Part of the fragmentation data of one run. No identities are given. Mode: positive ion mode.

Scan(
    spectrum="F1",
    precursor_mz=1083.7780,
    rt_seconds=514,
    mass=np.array([95.083,161.136,211.169,267.020,288.814,412.045,419.321,477.345,545.387,566.321,778.453,1080.725,1081.733,1083.774]),
    y=np.array([9,8,10,9,8,8,8,7,7,8,8,9,11,100])
)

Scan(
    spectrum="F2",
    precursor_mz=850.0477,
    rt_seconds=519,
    mass=np.array([109.101,117.093,228.911,233.165,305.093,349.261,431.950,543.960,675.986,808.004,809.009,846.602,847.569,850.049]),
    y=np.array([4,4,5,6,4,5,5,8,9,100,29,6,10,22])
)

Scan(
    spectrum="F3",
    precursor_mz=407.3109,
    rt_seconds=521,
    mass=np.array([107.087,125.131,161.129,177.168,208.219,231.206,235.137,258.036,293.123,319.228,333.205,405.241,405.328,407.307]),
    y=np.array([25,21,20,28,31,24,27,19,21,26,22,23,78,100])
)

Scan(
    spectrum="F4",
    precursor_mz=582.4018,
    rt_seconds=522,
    mass=np.array([115.111,117.090,161.135,173.152,231.191,234.177,243.176,271.180,309.284,579.417,579.531,580.431,580.487,582.403]),
    y=np.array([10,5,5,18,5,6,5,7,7,6,6,5,9,100])
)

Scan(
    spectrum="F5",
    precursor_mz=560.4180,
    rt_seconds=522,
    mass=np.array([99.080,101.094,115.110,116.116,117.092,159.138,173.152,175.133,176.132,231.193,233.175,291.218,349.260,407.296]),
    y=np.array([8,14,38,12,100,13,53,52,17,8,39,25,13,8])
)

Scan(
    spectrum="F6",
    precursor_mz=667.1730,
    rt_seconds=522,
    mass=np.array([150.049,239.097,283.264,285.002,299.062,311.296,341.017,355.072,359.023,360.034,429.090,430.093,431.085,665.477]),
    y=np.array([15,49,61,17,24,42,32,20,58,24,100,58,29,19])
)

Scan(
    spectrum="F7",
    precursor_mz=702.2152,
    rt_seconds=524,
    mass=np.array([223.068,265.022,281.054,285.011,355.067,359.027,371.097,372.101,417.220,429.096,430.085,446.116,699.483,699.527]),
    y=np.array([55,42,40,47,100,100,98,88,39,69,83,67,57,45])
)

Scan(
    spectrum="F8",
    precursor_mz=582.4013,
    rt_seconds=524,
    mass=np.array([93.059,95.084,163.149,173.149,233.191,243.180,249.212,309.273,329.211,331.208,388.270,579.521,580.499,582.401]),
    y=np.array([16,15,14,18,18,14,22,26,20,17,17,20,17,100])
)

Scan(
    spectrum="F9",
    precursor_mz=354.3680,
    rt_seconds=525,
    mass=np.array([102.090,171.116,192.113,255.134,281.243,284.300,293.136,295.318,296.157,300.170,321.314,332.304,352.318,354.367]),
    y=np.array([21,30,16,21,20,29,34,28,33,35,16,19,23,100])
)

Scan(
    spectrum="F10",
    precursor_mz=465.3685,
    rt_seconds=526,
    mass=np.array([85.101,95.083,97.103,101.059,125.131,139.151,175.147,193.158,221.113,283.259,407.213,463.232,463.342,465.375]),
    y=np.array([9,7,8,7,7,6,7,6,8,11,7,11,7,100])
)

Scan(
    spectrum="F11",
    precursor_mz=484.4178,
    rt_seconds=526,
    mass=np.array([105.071,131.069,137.061,137.095,145.098,236.243,250.249,279.233,418.408,441.292,465.293,466.450,482.373,484.416]),
    y=np.array([22,20,22,17,16,29,18,19,17,22,15,15,14,100])
)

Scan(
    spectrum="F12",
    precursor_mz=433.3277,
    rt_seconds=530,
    mass=np.array([97.062,104.071,111.083,115.071,117.058,133.109,161.098,215.013,219.206,227.209,392.950,424.264,431.270,433.328]),
    y=np.array([5,5,5,6,5,7,6,6,4,6,6,5,9,100])
)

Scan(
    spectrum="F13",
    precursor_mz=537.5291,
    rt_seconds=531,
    mass=np.array([150.063,163.073,254.250,281.301,282.278,283.280,284.280,295.262,296.266,299.302,309.278,310.312,535.393,535.492]),
    y=np.array([14,30,46,14,100,35,16,18,16,45,28,17,12,16])
)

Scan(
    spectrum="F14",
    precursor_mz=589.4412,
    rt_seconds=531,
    mass=np.array([115.075,115.111,117.090,118.095,173.117,173.153,174.158,175.134,231.196,233.176,234.179,291.216,292.221,349.255]),
    y=np.array([18,92,100,7,7,90,15,68,9,55,11,19,10,14])
)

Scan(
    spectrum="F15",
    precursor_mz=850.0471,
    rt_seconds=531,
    mass=np.array([236.959,248.919,283.265,299.928,319.931,543.966,563.980,655.974,675.974,808.000,809.000,810.000,847.615,850.048]),
    y=np.array([4,3,2,3,3,4,3,4,10,100,18,3,3,46])
)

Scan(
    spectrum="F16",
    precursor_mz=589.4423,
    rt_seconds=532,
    mass=np.array([101.095,115.074,115.110,116.113,117.092,173.153,175.133,176.135,231.198,233.174,234.178,291.217,349.260,407.298]),
    y=np.array([10,10,77,10,100,91,79,7,16,51,9,26,8,11])
)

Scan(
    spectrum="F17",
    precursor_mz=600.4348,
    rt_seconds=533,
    mass=np.array([81.030,99.078,101.096,115.111,117.090,173.153,174.156,175.134,214.155,231.196,233.174,243.174,291.218,349.260]),
    y=np.array([9,7,8,80,37,100,9,25,21,21,35,9,15,6])
)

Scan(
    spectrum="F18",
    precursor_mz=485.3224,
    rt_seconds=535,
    mass=np.array([96.087,125.137,173.110,175.145,184.163,198.153,207.115,237.238,295.331,311.301,316.211,359.218,425.379,485.323]),
    y=np.array([14,19,16,14,12,16,16,20,18,14,15,13,19,100])
)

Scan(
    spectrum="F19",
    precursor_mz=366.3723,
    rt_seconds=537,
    mass=np.array([123.118,142.116,183.121,197.125,213.184,240.227,253.163,276.195,279.123,309.178,349.203,349.309,364.315,366.375]),
    y=np.array([29,18,18,19,20,19,18,24,17,20,16,18,20,100])
)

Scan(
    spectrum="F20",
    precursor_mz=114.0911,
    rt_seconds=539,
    mass=np.array([113.076,114.092]),
    y=np.array([11,100])
)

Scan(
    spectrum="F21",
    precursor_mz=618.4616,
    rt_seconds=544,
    mass=np.array([101.096,115.074,115.111,117.090,118.095,173.153,174.156,175.132,231.196,233.175,234.178,291.217,349.260,465.341]),
    y=np.array([12,15,83,100,6,85,11,71,15,52,8,24,10,7])
)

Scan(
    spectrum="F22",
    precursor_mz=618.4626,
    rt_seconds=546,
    mass=np.array([101.095,115.076,115.111,116.115,117.090,118.093,173.153,175.132,176.136,231.200,233.174,234.175,291.216,349.256]),
    y=np.array([15,18,66,13,98,11,100,76,11,21,80,13,25,15])
)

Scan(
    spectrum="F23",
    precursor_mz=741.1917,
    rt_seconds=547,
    mass=np.array([225.042,239.095,281.052,299.061,300.062,344.977,355.071,359.029,360.027,415.039,416.037,429.088,503.107,504.105]),
    y=np.array([17,20,18,100,22,13,21,32,12,16,15,27,46,13])
)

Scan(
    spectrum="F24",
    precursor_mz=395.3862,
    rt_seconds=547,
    mass=np.array([107.088,112.083,115.078,123.080,125.134,149.134,159.120,201.181,257.222,297.274,331.339,349.343,393.214,395.388]),
    y=np.array([17,15,17,15,15,17,16,16,16,16,35,28,39,100])
)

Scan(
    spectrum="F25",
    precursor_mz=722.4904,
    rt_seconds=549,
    mass=np.array([117.093,383.137,384.144,439.203,440.204,495.264,496.277,551.329,552.325,607.387,608.393,663.450,664.458,665.471]),
    y=np.array([9,21,13,28,17,47,19,44,13,36,13,100,29,18])
)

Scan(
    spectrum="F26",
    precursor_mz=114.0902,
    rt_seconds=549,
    mass=np.array([114.051,114.092,114.285]),
    y=np.array([25,100,4])
)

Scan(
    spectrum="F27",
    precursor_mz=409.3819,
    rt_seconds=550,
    mass=np.array([95.082,121.100,123.115,137.131,149.129,159.114,189.166,245.232,259.238,285.262,299.281,327.314,383.344,409.388]),
    y=np.array([61,55,43,30,39,25,37,28,27,29,27,27,35,100])
)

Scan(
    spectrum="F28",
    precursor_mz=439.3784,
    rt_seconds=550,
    mass=np.array([97.104,101.079,121.098,125.093,125.130,126.094,139.112,156.097,157.088,177.157,203.164,249.221,393.333,439.378]),
    y=np.array([34,29,32,48,31,40,42,31,27,28,28,28,100,90])
)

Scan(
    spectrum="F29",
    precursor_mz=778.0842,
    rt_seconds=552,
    mass=np.array([109.099,175.135,199.168,200.171,219.209,227.201,269.243,281.247,283.270,295.259,309.281,449.955,693.984,736.036]),
    y=np.array([24,22,41,21,21,21,20,29,30,28,20,29,100,45])
)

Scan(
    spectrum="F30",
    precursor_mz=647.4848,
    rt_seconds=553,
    mass=np.array([101.098,115.073,115.112,116.113,117.090,173.152,174.158,175.132,231.196,233.176,234.179,291.215,349.258,407.296]),
    y=np.array([12,11,56,7,70,100,7,63,21,39,8,19,16,7])
)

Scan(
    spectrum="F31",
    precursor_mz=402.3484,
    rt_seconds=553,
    mass=np.array([97.104,124.085,137.061,151.113,177.092,231.132,247.170,267.197,341.162,383.405,400.270,400.311,400.415,402.349]),
    y=np.array([11,8,26,9,18,13,11,10,8,10,9,11,22,100])
)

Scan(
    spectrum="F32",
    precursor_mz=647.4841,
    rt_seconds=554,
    mass=np.array([101.096,115.075,115.112,117.091,118.092,173.153,174.158,175.133,231.197,233.174,234.177,291.216,349.255,407.296]),
    y=np.array([8,13,66,81,7,100,11,78,20,42,9,20,13,9])
)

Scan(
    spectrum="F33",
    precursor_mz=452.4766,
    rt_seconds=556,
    mass=np.array([94.076,101.016,125.096,129.091,156.101,171.177,199.133,209.099,219.143,261.186,405.985,434.385,450.420,452.478]),
    y=np.array([12,7,8,9,10,7,8,6,7,9,6,8,7,100])
)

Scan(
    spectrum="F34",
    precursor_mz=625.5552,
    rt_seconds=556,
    mass=np.array([97.102,102.063,111.114,243.954,271.169,345.304,371.327,389.344,393.960,622.027,623.033,623.483,624.054,625.558]),
    y=np.array([22,13,18,13,18,15,30,39,14,92,100,26,16,55])
)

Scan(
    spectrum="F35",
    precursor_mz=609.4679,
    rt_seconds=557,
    mass=np.array([97.076,124.088,193.086,231.178,249.178,255.215,307.106,323.330,362.298,433.441,588.525,607.430,607.527,609.471]),
    y=np.array([3,5,4,4,3,3,3,3,3,3,4,4,3,100])
)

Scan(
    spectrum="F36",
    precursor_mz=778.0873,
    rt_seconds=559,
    mass=np.array([203.154,223.168,243.956,246.919,267.234,283.261,284.267,297.931,429.947,490.334,693.990,695.000,736.031,778.089]),
    y=np.array([9,10,9,11,13,15,17,15,15,9,100,10,22,21])
)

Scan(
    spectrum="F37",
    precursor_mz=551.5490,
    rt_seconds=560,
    mass=np.array([209.113,265.219,267.281,269.264,281.304,282.273,283.280,295.310,296.293,297.296,310.311,312.297,313.326,551.552]),
    y=np.array([10,16,11,26,17,51,16,15,60,27,57,11,20,100])
)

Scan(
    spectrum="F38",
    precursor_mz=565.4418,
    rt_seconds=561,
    mass=np.array([87.039,109.100,117.090,125.133,135.096,141.167,145.103,151.096,161.107,167.099,282.277,310.314,375.254,565.442]),
    y=np.array([6,5,7,5,5,6,5,5,7,5,18,12,5,100])
)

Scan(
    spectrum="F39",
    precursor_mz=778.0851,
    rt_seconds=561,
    mass=np.array([181.129,227.199,251.213,283.263,292.301,297.931,309.278,429.957,445.313,541.946,693.993,695.002,736.027,778.081]),
    y=np.array([13,20,10,42,12,13,11,24,11,11,100,17,12,23])
)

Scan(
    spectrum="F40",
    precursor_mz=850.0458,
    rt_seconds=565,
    mass=np.array([115.074,117.090,175.132,227.200,233.173,245.939,255.231,291.215,543.964,675.994,808.002,809.013,810.010,850.043]),
    y=np.array([4,16,10,3,10,4,4,5,4,11,100,13,5,51])
)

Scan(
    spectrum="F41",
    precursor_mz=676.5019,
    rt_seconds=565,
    mass=np.array([101.094,115.075,115.112,117.091,118.094,173.153,174.157,175.132,231.194,233.175,234.179,291.217,349.257,407.312]),
    y=np.array([13,13,60,94,14,100,11,86,24,61,14,30,10,6])
)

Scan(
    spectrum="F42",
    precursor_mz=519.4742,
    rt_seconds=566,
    mass=np.array([183.097,198.237,233.195,237.226,246.162,262.246,265.268,268.261,299.076,429.366,501.471,517.329,517.436,519.475]),
    y=np.array([47,46,75,53,47,48,62,53,61,54,85,73,100,83])
)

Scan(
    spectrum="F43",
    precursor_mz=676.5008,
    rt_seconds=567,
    mass=np.array([101.096,115.075,115.110,116.115,117.090,173.153,174.156,175.132,176.138,231.195,233.174,291.216,349.262,407.303]),
    y=np.array([11,16,51,8,79,100,13,71,9,18,59,20,7,15])
)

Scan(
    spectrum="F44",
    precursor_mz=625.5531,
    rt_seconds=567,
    mass=np.array([148.125,209.150,220.131,287.949,347.251,355.198,371.333,389.342,545.344,622.024,623.032,623.486,624.042,625.561]),
    y=np.array([14,13,13,15,13,15,30,46,12,100,48,44,14,71])
)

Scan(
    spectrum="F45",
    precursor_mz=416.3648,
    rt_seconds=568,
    mass=np.array([97.060,119.086,138.063,139.146,150.066,151.074,163.078,177.095,191.106,192.142,252.197,331.274,396.413,416.365]),
    y=np.array([8,16,6,5,13,15,5,12,26,5,6,5,7,100])
)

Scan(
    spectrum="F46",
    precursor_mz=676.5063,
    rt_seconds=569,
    mass=np.array([101.096,115.074,115.111,117.090,159.133,173.153,174.154,175.131,176.137,231.194,233.175,291.218,349.262,407.296]),
    y=np.array([9,20,77,91,9,100,13,61,13,13,65,30,15,13])
)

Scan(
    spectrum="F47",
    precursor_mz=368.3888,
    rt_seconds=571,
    mass=np.array([114.092,125.082,205.111,207.097,213.210,223.095,244.123,259.244,280.194,291.166,307.079,324.193,355.079,368.389]),
    y=np.array([2,2,2,2,2,2,2,2,2,2,2,2,3,100])
)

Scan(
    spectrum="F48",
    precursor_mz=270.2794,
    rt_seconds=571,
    mass=np.array([133.105,167.111,171.104,199.101,217.191,233.143,270.281]),
    y=np.array([14,12,14,8,10,8,100])
)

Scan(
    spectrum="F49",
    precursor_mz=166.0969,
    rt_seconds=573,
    mass=np.array([91.057,107.080,166.099]),
    y=np.array([26,22,100])
)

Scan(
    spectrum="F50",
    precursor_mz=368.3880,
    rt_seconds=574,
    mass=np.array([117.088,135.117,163.104,177.164,191.190,203.180,215.187,217.202,219.221,223.095,231.099,241.191,307.186,368.385]),
    y=np.array([10,9,8,8,9,9,7,13,9,8,8,8,12,100])
)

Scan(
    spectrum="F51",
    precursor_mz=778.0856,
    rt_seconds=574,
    mass=np.array([99.996,115.073,166.132,233.175,253.211,269.240,291.216,310.281,429.961,456.249,646.965,693.986,736.042,778.088]),
    y=np.array([12,10,14,14,26,17,11,22,19,13,12,100,28,26])
)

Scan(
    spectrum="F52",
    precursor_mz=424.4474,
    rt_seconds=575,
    mass=np.array([95.086,99.046,109.100,163.147,172.125,200.198,217.198,249.211,309.202,323.372,377.381,378.375,422.358,424.450]),
    y=np.array([8,8,6,7,8,6,7,9,7,6,7,6,8,100])
)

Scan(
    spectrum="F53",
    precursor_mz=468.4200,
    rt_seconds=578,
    mass=np.array([95.083,97.104,107.087,135.116,149.135,191.183,198.187,255.236,290.243,315.247,336.195,421.366,435.389,468.420]),
    y=np.array([9,9,10,8,9,7,8,7,6,7,7,8,6,100])
)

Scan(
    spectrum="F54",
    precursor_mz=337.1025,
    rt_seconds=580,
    mass=np.array([93.070,97.100,159.116,172.069,230.128,239.245,243.172,291.186,300.079,303.314,318.278,321.322,335.218,337.099]),
    y=np.array([19,17,15,24,12,23,12,14,18,23,11,25,33,100])
)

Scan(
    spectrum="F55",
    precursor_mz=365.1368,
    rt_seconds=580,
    mass=np.array([116.078,133.083,142.168,193.121,219.119,270.229,347.217,349.199,363.160,363.304,365.138]),
    y=np.array([20,5,13,12,9,14,15,13,11,13,100])
)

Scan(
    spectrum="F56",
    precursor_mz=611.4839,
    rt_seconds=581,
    mass=np.array([117.090,118.095,179.035,191.151,207.135,249.213,276.093,281.252,283.322,371.110,488.297,590.515,594.529,611.489]),
    y=np.array([12,15,12,12,13,14,14,14,13,13,13,14,15,100])
)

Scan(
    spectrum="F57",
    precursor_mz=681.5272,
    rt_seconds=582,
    mass=np.array([115.072,117.091,241.222,284.272,312.339,393.205,620.465,625.386,660.657,662.639,662.686,679.468,679.513,681.527]),
    y=np.array([2,2,4,2,2,2,2,2,2,2,3,3,4,100])
)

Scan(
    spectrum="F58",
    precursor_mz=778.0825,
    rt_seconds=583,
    mass=np.array([99.080,117.088,135.066,139.156,227.199,233.168,282.259,283.265,295.272,337.921,378.259,693.996,695.997,736.038]),
    y=np.array([14,23,13,16,21,15,18,16,13,14,20,100,17,54])
)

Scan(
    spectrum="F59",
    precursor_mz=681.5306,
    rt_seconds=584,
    mass=np.array([163.151,175.126,195.118,213.034,240.162,241.214,300.288,307.270,309.281,368.395,487.338,513.249,679.516,681.530]),
    y=np.array([5,7,7,6,5,15,6,7,7,9,7,9,17,100])
)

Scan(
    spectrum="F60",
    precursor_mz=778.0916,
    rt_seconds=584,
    mass=np.array([99.078,117.089,164.961,199.166,226.914,283.269,293.231,311.290,317.939,449.959,693.989,694.990,736.037,761.732]),
    y=np.array([8,8,9,14,10,8,9,9,12,11,100,14,15,9])
)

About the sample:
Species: Homo sapiens
MS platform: maXis
Preparation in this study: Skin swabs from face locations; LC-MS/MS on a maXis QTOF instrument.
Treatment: Colgate facial cleanser
Material: facial skin swab
Time: day 1, 8 hours after first use
Project: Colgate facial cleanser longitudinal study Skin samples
